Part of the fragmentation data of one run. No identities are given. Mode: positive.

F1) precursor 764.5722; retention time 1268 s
{"mz": [102.127, 184.073], "intensity": [100, 6]}

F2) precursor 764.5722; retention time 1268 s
{"mz": [184.115, 184.992, 237.239, 378.458, 387.382, 404.433, 465.290, 482.327, 493.433, 500.516, 547.392, 583.620, 584.744, 623.425, 648.916, 663.414, 679.320, 689.185, 693.282, 703.943, 705.555, 707.610, 721.378, 735.530, 745.609, 746.531, 747.512, 748.641], "intensity": [85, 12, 14, 11, 18, 12, 11, 28, 11, 73, 11, 45, 18, 13, 12, 74, 12, 11, 18, 12, 19, 12, 19, 10, 21, 100, 62, 37]}

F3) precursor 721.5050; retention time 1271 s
{"mz": [184.206, 185.171, 369.345, 478.728, 480.364, 537.597, 575.554, 602.245, 633.681, 637.470, 661.579, 663.544, 685.748, 690.628, 702.754, 703.826], "intensity": [100, 10, 15, 4, 9, 5, 6, 8, 20, 17, 36, 62, 9, 9, 17, 9]}

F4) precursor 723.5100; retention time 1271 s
{"mz": [184.124, 379.425, 598.710, 599.554, 607.217, 608.379, 663.526, 664.559, 665.397, 705.431, 706.525, 714.108], "intensity": [4, 3, 7, 13, 4, 8, 66, 100, 4, 25, 35, 3]}

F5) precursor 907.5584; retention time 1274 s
{"mz": [181.026, 283.109, 313.120, 369.182, 419.255, 551.350, 557.206, 607.412, 613.268, 669.331], "intensity": [10, 3, 19, 28, 20, 3, 27, 100, 54, 27]}

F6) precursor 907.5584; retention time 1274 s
{"mz": [607.476, 613.342, 669.384, 851.553], "intensity": [100, 9, 24, 23]}

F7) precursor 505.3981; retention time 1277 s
{"mz": [109.146, 149.168, 183.135, 231.172, 339.142, 361.409, 365.304, 369.286, 378.125, 407.322, 416.288, 418.011, 428.099, 431.489, 445.351, 446.485, 447.297, 449.370, 461.308, 467.326, 470.099, 473.482, 474.186, 474.935, 487.432, 488.413, 496.964, 505.403], "intensity": [3, 4, 3, 3, 4, 4, 5, 3, 3, 3, 3, 3, 3, 6, 16, 9, 42, 5, 5, 4, 5, 5, 5, 7, 48, 26, 50, 100]}

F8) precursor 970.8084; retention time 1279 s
{"mz": [182.032, 313.120, 314.126, 369.183, 370.189, 482.506, 558.212, 559.216, 614.275, 614.595, 615.279, 669.655, 670.340, 670.663, 671.341, 671.666], "intensity": [5, 3, 10, 12, 13, 15, 20, 5, 48, 3, 13, 5, 27, 100, 9, 25]}

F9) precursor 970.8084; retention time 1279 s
{"mz": [614.403, 670.151, 670.762, 914.005, 914.852], "intensity": [10, 34, 100, 6, 25]}

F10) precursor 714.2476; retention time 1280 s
{"mz": [207.001, 237.009, 311.048, 355.021, 371.012, 385.043, 445.031, 459.069, 533.071, 607.097], "intensity": [6, 100, 15, 7, 14, 7, 9, 6, 4, 3]}

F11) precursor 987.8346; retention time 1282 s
{"mz": [687.831, 702.757, 902.629, 929.745, 952.675, 970.844], "intensity": [18, 11, 5, 4, 7, 100]}

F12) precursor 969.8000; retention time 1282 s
{"mz": [182.032, 313.119, 314.125, 369.182, 370.189, 481.499, 558.212, 614.274, 668.648, 669.656, 670.337], "intensity": [5, 3, 10, 13, 11, 14, 20, 47, 10, 100, 26]}

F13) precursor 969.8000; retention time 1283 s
{"mz": [614.302, 669.055, 669.724, 670.341, 912.976, 913.771], "intensity": [7, 22, 100, 19, 4, 24]}

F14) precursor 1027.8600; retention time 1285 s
{"mz": [590.462, 592.479, 768.709, 769.704, 808.413, 809.516, 813.812, 834.765, 870.820, 909.545, 911.669, 942.357, 943.162, 945.873, 964.555, 967.376, 968.066, 968.768, 969.690, 970.653, 977.464, 991.382, 992.233, 997.147, 998.006, 1008.759, 1009.958, 1010.753], "intensity": [28, 9, 33, 9, 31, 23, 10, 25, 9, 26, 10, 32, 12, 10, 11, 36, 14, 47, 100, 37, 11, 18, 12, 14, 10, 15, 28, 10]}

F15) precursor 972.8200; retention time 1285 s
{"mz": [182.032, 314.126, 315.129, 369.183, 370.188, 371.192, 482.506, 483.510, 558.212, 559.216, 560.218, 614.275, 615.279, 616.281, 670.341, 670.662, 671.343, 671.666, 672.344, 672.669], "intensity": [5, 9, 5, 9, 15, 7, 12, 9, 12, 16, 5, 25, 41, 14, 10, 41, 25, 100, 10, 31]}

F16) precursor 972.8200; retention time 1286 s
{"mz": [614.297, 615.306, 670.839, 671.672, 672.544, 915.755, 916.707], "intensity": [4, 6, 59, 100, 29, 25, 10]}

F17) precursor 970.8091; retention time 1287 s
{"mz": [182.032, 313.119, 314.126, 369.182, 370.188, 371.192, 482.506, 483.510, 558.212, 559.215, 614.275, 614.596, 615.279, 669.654, 670.340, 670.662, 671.342, 671.666], "intensity": [6, 3, 12, 13, 17, 5, 16, 6, 22, 12, 49, 3, 31, 6, 26, 100, 22, 75]}

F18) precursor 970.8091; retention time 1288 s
{"mz": [614.281, 670.642, 671.569, 914.726, 915.728], "intensity": [6, 100, 45, 16, 12]}

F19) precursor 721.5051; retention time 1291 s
{"mz": [184.073, 185.077], "intensity": [100, 9]}

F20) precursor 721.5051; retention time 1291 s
{"mz": [184.013, 185.059, 493.481, 580.685, 586.880, 636.312, 661.534, 662.357, 663.253, 685.336, 686.126, 694.470, 702.412, 703.577, 704.504], "intensity": [100, 16, 5, 5, 5, 14, 15, 3, 20, 13, 5, 4, 8, 38, 10]}

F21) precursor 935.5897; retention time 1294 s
{"mz": [181.026, 283.109, 313.120, 369.182, 447.287, 557.206, 579.381, 613.269, 614.274, 635.443, 636.447, 669.331, 670.337], "intensity": [9, 3, 18, 27, 18, 26, 3, 53, 5, 100, 11, 28, 3]}

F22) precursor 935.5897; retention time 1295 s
{"mz": [613.232, 635.417, 669.309, 879.543], "intensity": [9, 100, 24, 24]}

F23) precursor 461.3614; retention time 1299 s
{"mz": [83.085, 85.104, 97.133, 99.093, 113.134, 141.099, 148.975, 155.159, 289.176, 303.077, 307.171, 321.191, 401.187, 443.338], "intensity": [10, 48, 3, 50, 6, 85, 13, 68, 100, 93, 44, 32, 3, 10]}

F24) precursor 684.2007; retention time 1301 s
{"mz": [147.065, 149.045, 207.032, 221.084, 223.063, 225.043, 239.095, 266.999, 281.051, 285.009, 295.103, 299.062, 341.017, 355.070, 359.028, 400.984, 429.088, 475.003], "intensity": [11, 20, 12, 42, 6, 18, 8, 11, 19, 12, 3, 8, 100, 58, 46, 15, 33, 6]}

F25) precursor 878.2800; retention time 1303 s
{"mz": [237.025, 607.129, 818.584, 819.608, 827.947, 829.195], "intensity": [16, 5, 11, 9, 5, 100]}

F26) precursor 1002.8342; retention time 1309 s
{"mz": [189.031, 245.093, 246.100, 401.209, 402.215, 701.678, 702.688], "intensity": [4, 11, 9, 3, 23, 4, 100]}

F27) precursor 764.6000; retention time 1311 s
{"mz": [184.054, 185.016, 186.026], "intensity": [100, 25, 8]}

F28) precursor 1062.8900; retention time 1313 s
{"mz": [702.721, 703.671, 704.654, 1003.976, 1004.807], "intensity": [12, 35, 40, 19, 100]}

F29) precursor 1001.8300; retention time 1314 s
{"mz": [189.031, 190.037, 245.094, 246.100, 401.207, 402.215, 700.667, 701.682], "intensity": [4, 3, 12, 10, 4, 23, 3, 100]}

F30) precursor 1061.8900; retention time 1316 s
{"mz": [702.781, 703.762, 1003.067, 1003.912], "intensity": [29, 57, 17, 100]}

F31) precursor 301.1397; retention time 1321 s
{"mz": [114.953, 128.970, 181.112, 227.042, 240.247, 241.166, 245.141, 283.188], "intensity": [6, 16, 5, 6, 100, 27, 67, 41]}

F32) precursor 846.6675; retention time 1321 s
{"mz": [104.107, 130.042, 146.981, 173.089, 184.073, 320.280, 420.312, 457.783, 480.333, 504.344, 506.358, 562.299, 564.743, 605.550, 669.667], "intensity": [7, 5, 13, 5, 54, 6, 10, 6, 8, 100, 41, 7, 5, 6, 6]}

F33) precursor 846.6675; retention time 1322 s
{"mz": [184.052, 504.301, 506.385, 562.337, 663.501, 781.638, 786.537, 787.557, 788.701, 807.657, 808.609, 810.571, 811.666, 812.670, 828.704, 829.590], "intensity": [6, 100, 20, 5, 5, 4, 9, 38, 92, 3, 4, 43, 14, 4, 19, 4]}

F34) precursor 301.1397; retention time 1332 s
{"mz": [171.079, 177.191, 209.249, 240.302, 241.003, 242.301, 245.095, 283.184, 284.292], "intensity": [3, 4, 4, 71, 7, 5, 9, 100, 41]}

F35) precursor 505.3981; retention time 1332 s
{"mz": [140.046, 215.249, 239.236, 253.145, 266.848, 333.246, 341.295, 385.308, 407.278, 408.383, 411.344, 412.382, 416.324, 418.008, 425.222, 446.489, 447.257, 449.148, 453.532, 463.262, 469.435, 475.285, 477.582, 483.231, 487.346, 488.457, 490.439, 497.017], "intensity": [5, 7, 6, 8, 5, 12, 5, 20, 51, 25, 8, 8, 7, 10, 12, 7, 18, 12, 5, 13, 6, 5, 6, 5, 71, 30, 9, 100]}

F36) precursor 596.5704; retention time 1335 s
{"mz": [198.226, 283.244, 285.060, 340.418, 356.369, 386.003, 396.403, 411.176, 419.893, 458.280, 464.517, 467.221, 482.689, 511.428, 515.163, 523.406, 533.320, 536.079, 537.372, 538.621, 560.249, 561.287, 563.700, 564.537, 577.622, 578.553, 579.408, 580.400], "intensity": [8, 10, 10, 10, 14, 16, 10, 11, 8, 19, 13, 51, 11, 10, 12, 100, 10, 25, 32, 28, 14, 15, 12, 11, 29, 72, 98, 15]}

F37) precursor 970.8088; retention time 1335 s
{"mz": [182.033, 313.120, 314.127, 315.130, 369.183, 370.189, 371.193, 482.507, 483.511, 558.214, 559.217, 614.276, 614.597, 615.281, 616.283, 669.658, 670.342, 670.664, 671.343, 671.667, 672.672], "intensity": [9, 5, 17, 3, 17, 21, 5, 21, 6, 26, 10, 54, 4, 24, 4, 7, 26, 100, 13, 46, 8]}

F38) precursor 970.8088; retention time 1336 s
{"mz": [615.263, 670.491, 671.260, 914.873, 915.706], "intensity": [33, 64, 100, 55, 16]}

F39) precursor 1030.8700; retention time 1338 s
{"mz": [369.183, 370.187, 371.190, 482.503, 558.216, 559.215, 614.274, 615.278, 616.281, 670.338, 670.662, 671.342, 671.665, 672.345, 672.669, 915.750, 971.813, 972.816], "intensity": [4, 6, 3, 4, 3, 8, 22, 31, 11, 22, 54, 33, 100, 11, 36, 5, 15, 6]}

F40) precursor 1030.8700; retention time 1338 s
{"mz": [671.721, 971.031, 971.900, 972.863], "intensity": [4, 16, 100, 32]}

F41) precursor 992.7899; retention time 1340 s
{"mz": [324.145, 690.632, 691.639, 692.642, 992.792], "intensity": [1, 1, 2, 1, 100]}

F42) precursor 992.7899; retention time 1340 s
{"mz": [690.706, 691.664, 692.656], "intensity": [18, 100, 43]}

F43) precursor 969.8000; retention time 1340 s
{"mz": [182.032, 314.126, 369.182, 370.188, 481.499, 558.212, 613.593, 614.274, 668.646, 669.656, 670.336], "intensity": [3, 7, 9, 8, 10, 17, 3, 41, 4, 100, 26]}

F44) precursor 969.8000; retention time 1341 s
{"mz": [614.167, 668.931, 669.689, 670.325, 912.960, 913.767], "intensity": [9, 17, 100, 17, 4, 22]}

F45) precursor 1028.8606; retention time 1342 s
{"mz": [314.126, 369.182, 370.190, 482.503, 558.212, 614.274, 614.601, 615.278, 669.649, 670.338, 670.662, 671.341, 671.665, 914.741, 915.742, 970.813, 971.818], "intensity": [4, 4, 5, 4, 10, 38, 4, 16, 7, 38, 100, 22, 47, 6, 4, 9, 9]}

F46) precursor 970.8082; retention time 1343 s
{"mz": [182.032, 313.119, 314.126, 369.182, 370.188, 371.192, 482.506, 483.510, 558.212, 559.215, 614.274, 614.595, 615.279, 669.654, 670.340, 670.662, 671.342, 671.665], "intensity": [5, 3, 11, 12, 15, 4, 14, 5, 20, 10, 49, 3, 28, 5, 29, 100, 20, 68]}

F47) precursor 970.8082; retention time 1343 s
{"mz": [614.285, 670.658, 671.543, 914.733, 915.728], "intensity": [7, 100, 39, 17, 11]}

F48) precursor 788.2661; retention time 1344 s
{"mz": [184.073, 237.079, 311.097], "intensity": [70, 100, 5]}

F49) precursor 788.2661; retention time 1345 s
{"mz": [184.050, 207.011, 223.004, 237.026, 311.062, 355.018, 371.062, 385.115, 429.069, 445.096, 459.082, 519.185, 533.151, 607.189], "intensity": [25, 7, 3, 100, 13, 9, 12, 5, 4, 6, 6, 3, 4, 5]}

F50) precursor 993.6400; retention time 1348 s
{"mz": [635.366, 934.861, 935.531], "intensity": [4, 7, 100]}

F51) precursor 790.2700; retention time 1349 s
{"mz": [184.073, 250.253, 262.253, 264.268, 280.263, 598.591, 610.591, 612.607, 628.602], "intensity": [5, 8, 100, 18, 8, 4, 10, 7, 9]}

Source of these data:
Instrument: LTQ Velos ETD
Study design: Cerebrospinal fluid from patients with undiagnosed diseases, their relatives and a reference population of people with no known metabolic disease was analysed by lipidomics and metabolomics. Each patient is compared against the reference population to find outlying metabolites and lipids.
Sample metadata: method: LC-MS/MS lipidomics, positive mode; run type: pooled QC
Study: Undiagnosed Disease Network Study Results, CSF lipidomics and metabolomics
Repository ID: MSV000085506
